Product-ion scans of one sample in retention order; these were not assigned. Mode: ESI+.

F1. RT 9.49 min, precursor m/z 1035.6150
```text
1. 909.524:100
2. 910.524:81
3. 1032.717:56
4. 1030.755:49
5. 343.161:42
6. 281.135:41
7. 399.177:41
8. 237.112:39
9. 717.168:39
10. 731.439:39
11. 563.346:37
12. 111.042:36
13. 163.108:36
14. 273.175:36
15. 341.270:36
16. 442.201:36
17. 617.290:34
18. 709.412:34
```

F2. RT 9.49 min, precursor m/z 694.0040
```text
1. 117.088:100
2. 173.152:58
3. 690.469:48
4. 233.176:40
5. 365.127:38
6. 685.006:38
7. 685.515:36
8. 691.587:36
9. 272.190:34
10. 158.105:33
11. 241.201:31
12. 197.111:30
13. 469.363:30
14. 691.460:30
15. 96.095:29
16. 191.062:29
17. 687.511:29
18. 115.111:28
```

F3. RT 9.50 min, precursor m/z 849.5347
```text
1. 509.308:100
2. 577.371:84
3. 723.431:73
4. 724.430:66
5. 269.716:56
6. 141.111:55
7. 846.120:47
8. 846.628:47
9. 342.265:44
10. 845.620:44
11. 337.094:42
12. 711.409:40
13. 173.148:37
14. 341.270:37
15. 263.706:36
16. 426.300:33
17. 847.644:33
18. 113.057:31
```

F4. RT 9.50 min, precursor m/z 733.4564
```text
1. 233.081:100
2. 730.517:100
3. 731.520:71
4. 171.075:65
5. 261.070:60
6. 191.069:57
7. 251.086:56
8. 483.298:56
9. 235.089:52
10. 255.229:51
11. 337.091:51
12. 189.091:49
13. 188.073:48
14. 280.083:48
15. 311.284:48
16. 730.654:47
17. 674.460:44
18. 205.083:39
```

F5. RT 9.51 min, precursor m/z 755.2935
```text
1. 365.130:100
2. 734.336:43
3. 735.344:42
4. 366.135:32
5. 354.166:28
6. 481.418:23
7. 484.294:21
8. 303.885:21
9. 121.065:20
10. 267.181:20
11. 329.193:19
12. 753.606:19
13. 313.273:19
14. 360.251:19
15. 519.383:19
16. 651.481:19
17. 214.151:18
18. 134.103:17
```

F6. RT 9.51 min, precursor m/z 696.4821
```text
1. 693.528:100
2. 694.029:87
3. 694.533:71
4. 685.518:15
5. 685.014:12
6. 115.110:11
7. 173.149:10
8. 365.127:8
9. 255.232:8
10. 686.530:8
11. 363.318:8
12. 445.315:7
13. 337.101:7
14. 490.331:6
15. 692.415:6
16. 330.785:6
17. 147.077:6
18. 270.722:5
```

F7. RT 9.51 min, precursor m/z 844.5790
```text
1. 723.428:100
2. 827.590:69
3. 111.040:66
4. 341.265:62
5. 509.311:50
6. 557.300:34
7. 355.275:31
8. 215.125:29
9. 341.303:28
10. 523.314:28
11. 597.281:28
12. 841.152:27
13. 327.762:24
14. 842.647:24
15. 842.700:24
16. 201.109:23
17. 677.461:23
18. 828.581:23
```

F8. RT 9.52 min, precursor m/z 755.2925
```text
1. 365.134:100
2. 751.596:77
3. 735.334:72
4. 734.339:64
5. 522.351:49
6. 123.119:48
7. 343.032:48
8. 753.601:46
9. 123.041:44
10. 176.992:43
11. 277.059:43
12. 315.151:43
13. 618.442:43
14. 108.086:41
15. 237.137:41
16. 385.193:41
17. 299.057:39
18. 328.255:39
```

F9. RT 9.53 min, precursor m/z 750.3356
```text
1. 733.339:100
2. 734.342:36
3. 251.044:27
4. 483.295:23
5. 365.136:21
6. 309.272:21
7. 289.093:18
8. 735.347:13
9. 109.096:13
10. 521.397:12
11. 209.757:9
12. 343.141:9
13. 269.719:9
14. 233.173:9
15. 283.975:9
16. 116.115:8
17. 297.141:8
18. 417.216:8
```

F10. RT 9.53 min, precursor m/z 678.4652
```text
1. 365.134:100
2. 337.102:40
3. 366.136:17
4. 338.104:12
5. 367.139:4
```

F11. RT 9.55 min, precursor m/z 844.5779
```text
1. 341.266:100
2. 111.043:51
3. 509.311:41
4. 555.387:38
5. 827.581:38
6. 828.598:29
7. 723.425:26
8. 683.445:24
9. 129.052:22
10. 173.149:19
11. 342.272:19
12. 215.122:19
13. 840.666:19
14. 573.399:16
15. 243.175:14
16. 488.937:14
17. 495.253:14
18. 556.382:14
```

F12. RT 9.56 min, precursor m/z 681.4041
```text
1. 365.134:100
2. 337.102:48
3. 366.136:27
4. 338.105:18
5. 367.140:7
6. 178.093:5
7. 177.088:4
```

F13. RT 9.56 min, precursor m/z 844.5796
```text
1. 341.268:100
2. 555.386:60
3. 129.053:51
4. 111.043:50
5. 827.583:47
6. 509.308:36
7. 828.588:36
8. 101.059:35
9. 723.435:35
10. 215.127:27
11. 342.272:24
12. 577.370:22
13. 198.117:17
14. 701.437:17
15. 197.113:15
16. 761.597:13
17. 487.329:13
18. 684.421:13
```

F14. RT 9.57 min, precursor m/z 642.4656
```text
1. 383.204:100
2. 309.132:89
3. 229.068:78
4. 439.266:54
5. 253.068:44
6. 327.142:43
7. 181.046:42
8. 235.057:35
9. 163.074:32
10. 207.062:31
11. 565.439:30
12. 341.195:30
13. 495.330:30
14. 384.209:22
15. 181.084:20
16. 426.316:18
17. 640.509:16
18. 135.079:15
```

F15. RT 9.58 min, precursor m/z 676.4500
```text
1. 177.089:100
2. 365.134:81
3. 337.308:80
4. 337.103:42
5. 338.309:25
6. 377.192:21
7. 178.092:20
8. 105.032:18
9. 366.138:11
10. 465.358:11
11. 537.414:10
12. 538.413:9
13. 378.198:9
14. 123.043:6
15. 339.316:6
16. 659.457:6
17. 283.261:5
```

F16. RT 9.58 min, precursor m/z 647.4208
```text
1. 337.103:100
2. 455.335:24
3. 213.074:22
4. 310.134:15
5. 175.133:14
6. 341.268:12
7. 384.211:12
8. 195.065:12
9. 309.135:11
10. 233.176:11
11. 328.148:11
12. 421.916:11
13. 394.402:11
14. 385.211:10
15. 107.049:10
16. 184.062:10
17. 253.063:10
18. 311.295:10
```

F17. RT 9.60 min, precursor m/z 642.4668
```text
1. 383.205:100
2. 253.068:92
3. 309.131:88
4. 327.141:71
5. 439.267:46
6. 455.334:38
7. 213.073:32
8. 495.333:32
9. 384.209:30
10. 181.048:27
11. 235.058:22
12. 161.058:21
13. 440.268:20
14. 310.134:19
15. 207.061:18
16. 163.073:17
17. 254.072:16
18. 209.078:15
```

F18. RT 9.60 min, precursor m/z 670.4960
```text
1. 253.070:100
2. 207.067:53
3. 495.325:50
4. 327.142:49
5. 309.130:44
6. 439.266:41
7. 383.204:38
8. 384.212:36
9. 625.472:36
10. 365.134:32
11. 309.276:31
12. 668.551:30
13. 368.189:28
14. 153.058:27
15. 357.776:24
16. 163.069:23
17. 272.200:23
18. 388.286:23
```

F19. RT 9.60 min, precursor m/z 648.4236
```text
1. 337.100:100
2. 338.104:25
3. 213.073:16
4. 139.073:9
5. 255.080:8
6. 456.331:7
7. 455.335:7
8. 123.082:7
9. 365.139:6
10. 254.068:6
11. 162.067:6
12. 335.212:6
13. 628.487:6
14. 154.056:6
15. 289.233:6
16. 536.339:6
17. 140.081:5
18. 214.080:5
```

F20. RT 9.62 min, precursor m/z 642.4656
```text
1. 327.140:100
2. 383.204:92
3. 253.069:84
4. 439.267:83
5. 309.130:75
6. 207.062:68
7. 455.337:38
8. 181.048:38
9. 161.058:36
10. 213.074:35
11. 310.134:35
12. 551.396:33
13. 495.334:30
14. 179.067:30
15. 235.055:27
16. 139.073:25
17. 167.069:25
18. 384.209:24
```

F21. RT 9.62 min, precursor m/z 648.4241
```text
1. 337.102:100
2. 455.335:19
3. 338.109:15
4. 214.075:12
5. 343.215:12
6. 535.320:11
7. 139.077:11
8. 213.072:10
9. 311.284:9
10. 329.143:9
11. 377.232:7
12. 149.056:7
13. 177.055:7
14. 336.184:7
15. 215.074:7
16. 105.069:6
17. 140.081:6
18. 169.084:6
```

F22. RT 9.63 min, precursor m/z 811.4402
```text
1. 365.135:100
2. 808.694:15
3. 366.133:13
4. 659.951:10
5. 740.690:10
6. 752.576:9
7. 352.165:9
8. 283.256:8
9. 417.196:8
10. 115.113:8
11. 298.232:8
12. 331.182:8
13. 278.909:8
14. 418.997:8
15. 183.090:7
16. 231.195:7
17. 241.198:7
18. 272.192:7
```

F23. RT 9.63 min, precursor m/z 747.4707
```text
1. 205.084:100
2. 251.087:59
3. 745.531:43
4. 252.092:41
5. 744.541:41
6. 309.281:40
7. 187.075:39
8. 269.098:37
9. 270.104:32
10. 575.356:25
11. 189.089:25
12. 233.077:25
13. 383.219:25
14. 555.396:24
15. 312.137:22
16. 555.365:21
17. 234.086:21
18. 351.110:20
```

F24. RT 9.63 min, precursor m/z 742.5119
```text
1. 205.084:100
2. 251.089:80
3. 269.102:71
4. 381.223:59
5. 553.376:46
6. 493.349:41
7. 206.085:38
8. 133.099:30
9. 233.077:27
10. 270.107:26
11. 665.495:25
12. 308.145:24
13. 252.093:23
14. 423.238:19
15. 187.073:18
16. 740.588:17
17. 234.141:17
18. 311.106:16
```

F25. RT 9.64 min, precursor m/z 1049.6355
```text
1. 1047.715:100
2. 709.429:93
3. 923.525:90
4. 197.117:71
5. 777.470:71
6. 1045.714:71
7. 281.225:68
8. 710.430:68
9. 724.426:68
10. 924.531:68
11. 509.300:66
12. 337.096:63
13. 201.109:56
14. 1047.805:54
15. 273.908:51
16. 328.252:51
17. 687.444:49
18. 179.106:46
```

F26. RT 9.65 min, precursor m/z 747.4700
```text
1. 205.082:100
2. 251.090:78
3. 744.536:53
4. 233.077:45
5. 382.225:42
6. 463.229:36
7. 269.098:33
8. 745.539:33
9. 187.074:32
10. 365.138:28
11. 745.606:27
12. 381.227:25
13. 143.083:24
14. 744.407:24
15. 383.233:23
16. 121.065:22
17. 177.086:22
18. 743.532:22
```

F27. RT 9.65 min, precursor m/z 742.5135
```text
1. 251.089:100
2. 205.084:84
3. 553.371:60
4. 742.523:52
5. 381.224:49
6. 269.100:47
7. 665.490:42
8. 206.086:36
9. 233.078:31
10. 382.227:27
11. 252.091:26
12. 177.086:21
13. 187.074:19
14. 725.506:19
15. 441.244:18
16. 493.349:17
17. 159.078:17
18. 308.147:17
```

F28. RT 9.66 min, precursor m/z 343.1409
```text
1. 163.074:100
2. 105.032:55
3. 164.078:25
4. 341.259:11
5. 127.115:8
6. 106.037:7
7. 209.153:7
8. 119.082:6
9. 328.086:6
10. 171.106:6
11. 133.090:6
12. 165.078:6
13. 327.204:6
14. 107.965:5
15. 147.997:5
```

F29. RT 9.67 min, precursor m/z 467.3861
```text
1. 421.349:100
2. 465.386:95
3. 175.012:84
4. 128.152:76
5. 105.073:73
6. 366.132:70
7. 422.353:70
8. 117.064:62
9. 246.925:62
10. 129.989:59
11. 148.019:59
12. 315.170:59
13. 122.077:54
14. 232.972:54
15. 265.955:54
16. 452.358:54
17. 326.181:51
18. 396.291:51
```

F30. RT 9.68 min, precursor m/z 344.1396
```text
1. 163.074:100
2. 105.031:37
3. 164.078:20
4. 107.964:6
5. 211.174:5
6. 281.185:4
7. 342.263:4
```

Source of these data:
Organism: Homo sapiens
MS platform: maXis
Study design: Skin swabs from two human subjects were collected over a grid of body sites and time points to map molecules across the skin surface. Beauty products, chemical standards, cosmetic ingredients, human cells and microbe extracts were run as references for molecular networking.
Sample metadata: material: skin swab
Dataset: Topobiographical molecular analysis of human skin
